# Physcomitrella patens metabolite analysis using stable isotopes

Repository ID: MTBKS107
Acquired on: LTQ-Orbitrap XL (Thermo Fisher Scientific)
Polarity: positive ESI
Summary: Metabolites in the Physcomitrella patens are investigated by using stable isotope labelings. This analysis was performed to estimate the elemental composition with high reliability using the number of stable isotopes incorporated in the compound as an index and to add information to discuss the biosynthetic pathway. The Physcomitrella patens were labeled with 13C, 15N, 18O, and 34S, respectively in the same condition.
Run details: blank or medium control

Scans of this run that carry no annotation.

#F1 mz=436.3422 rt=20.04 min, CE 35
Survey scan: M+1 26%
390.4131 (16)
391.0317 (100)

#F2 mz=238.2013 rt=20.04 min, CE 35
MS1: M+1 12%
156.1734 (4)
193.0405 (100)
197.0555 (12)
220.1526 (10)
222.1215 (8)

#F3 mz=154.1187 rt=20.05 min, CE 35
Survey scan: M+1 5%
90.9922 (19)
91.9257 (9)
95.1254 (7)
109.9093 (100)
111.1424 (9)
112.1350 (28)
112.9876 (80)
114.0928 (9)
126.0782 (26)
134.1029 (20)
136.0996 (20)
137.0501 (5)
139.0658 (6)
144.9615 (6)

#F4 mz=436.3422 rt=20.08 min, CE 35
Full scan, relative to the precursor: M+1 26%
390.3815 (14)
391.0273 (100)

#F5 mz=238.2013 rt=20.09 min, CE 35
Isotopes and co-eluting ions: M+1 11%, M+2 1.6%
193.0399 (100)
196.0307 (4)
196.9432 (11)
220.2568 (5)
221.9751 (6)

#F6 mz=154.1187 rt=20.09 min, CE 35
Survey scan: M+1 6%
68.9279 (6)
71.0589 (7)
93.0754 (13)
110.0485 (100)
113.0920 (76)
114.0341 (9)
126.0905 (16)
134.1061 (7)
137.1115 (10)
143.1873 (6)
149.0428 (5)

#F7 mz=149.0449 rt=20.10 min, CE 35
121.0800 (4)
133.0909 (100)

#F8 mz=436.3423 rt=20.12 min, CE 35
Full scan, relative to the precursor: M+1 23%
390.9445 (100)
392.0481 (9)

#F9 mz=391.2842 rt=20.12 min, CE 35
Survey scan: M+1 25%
149.0129 (100)
166.9958 (23)
278.9888 (39)

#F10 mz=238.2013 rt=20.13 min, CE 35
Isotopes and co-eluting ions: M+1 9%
193.1683 (100)
196.9391 (5)
220.2138 (6)
222.1028 (6)

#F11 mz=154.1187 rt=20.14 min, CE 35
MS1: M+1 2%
57.0356 (9)
68.9644 (7)
93.0878 (6)
96.0405 (15)
109.9796 (100)
111.0656 (5)
112.0593 (22)
113.0268 (61)
114.0510 (13)
125.9337 (21)
131.9970 (5)
136.1730 (29)
137.0520 (7)
142.1224 (14)

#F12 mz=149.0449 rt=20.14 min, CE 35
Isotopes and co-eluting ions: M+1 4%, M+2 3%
121.0351 (5)
131.0684 (5)
133.0361 (100)

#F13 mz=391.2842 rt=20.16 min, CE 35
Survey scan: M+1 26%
149.0818 (100)
167.0543 (25)
278.9371 (43)

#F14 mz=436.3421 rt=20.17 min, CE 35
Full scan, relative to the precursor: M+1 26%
390.9559 (100)

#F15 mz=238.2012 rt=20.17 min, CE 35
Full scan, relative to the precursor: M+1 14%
156.1459 (7)
193.1029 (100)
197.0094 (4)
219.9967 (9)
222.1169 (10)

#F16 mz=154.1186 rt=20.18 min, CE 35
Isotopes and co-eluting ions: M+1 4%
90.9426 (26)
92.1010 (8)
93.0677 (6)
94.8878 (10)
95.9981 (7)
109.9137 (100)
112.0836 (35)
113.0480 (67)
114.1049 (16)
125.9375 (45)
134.0838 (15)
136.1007 (38)
139.0468 (8)
142.8407 (9)

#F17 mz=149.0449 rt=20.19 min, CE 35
121.0607 (5)
133.0221 (100)

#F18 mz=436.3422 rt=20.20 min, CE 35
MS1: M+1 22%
390.4646 (20)
391.0680 (100)
392.0419 (8)

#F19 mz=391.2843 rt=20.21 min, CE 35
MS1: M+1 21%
149.0288 (100)
167.0877 (26)
260.1649 (11)
260.8184 (11)
279.0218 (34)
349.8581 (4)

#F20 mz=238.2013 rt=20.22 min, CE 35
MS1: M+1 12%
193.0699 (100)
196.9806 (10)
220.1449 (5)
222.1617 (7)

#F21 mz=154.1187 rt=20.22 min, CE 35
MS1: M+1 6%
57.0289 (6)
71.0323 (9)
71.9884 (8)
109.0398 (8)
109.9831 (100)
113.0699 (81)
113.9661 (10)
126.0365 (18)
130.9928 (5)
134.0963 (17)
136.1214 (19)
137.1409 (6)
142.0764 (18)
142.9610 (4)

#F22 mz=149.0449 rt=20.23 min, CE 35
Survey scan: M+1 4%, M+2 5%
121.1578 (6)
133.0382 (100)

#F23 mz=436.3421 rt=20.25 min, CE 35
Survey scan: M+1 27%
390.9745 (100)
392.1407 (7)

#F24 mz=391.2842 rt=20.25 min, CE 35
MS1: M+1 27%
149.0069 (100)
167.0622 (19)
279.0219 (27)

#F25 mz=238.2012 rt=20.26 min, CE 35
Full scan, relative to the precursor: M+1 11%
193.0368 (100)
220.1868 (4)

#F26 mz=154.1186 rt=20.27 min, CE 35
57.0697 (6)
68.9291 (9)
71.0792 (25)
90.9542 (8)
91.9050 (10)
109.9028 (100)
113.1427 (75)
113.9634 (5)
126.0826 (32)
130.8262 (7)
134.0817 (6)
136.0431 (44)
137.1159 (23)
145.1527 (6)

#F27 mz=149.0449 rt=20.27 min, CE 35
133.0134 (100)

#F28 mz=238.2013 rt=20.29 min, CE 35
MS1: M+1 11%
133.0375 (5)
193.1266 (100)
194.1471 (9)
195.9465 (6)
196.9856 (5)
219.2192 (14)
220.1054 (5)
221.0253 (32)
223.1464 (4)

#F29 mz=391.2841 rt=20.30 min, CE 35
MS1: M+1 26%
149.0050 (100)
167.1241 (24)
259.9990 (6)
279.1272 (35)

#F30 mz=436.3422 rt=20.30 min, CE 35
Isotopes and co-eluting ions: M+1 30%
390.9895 (100)
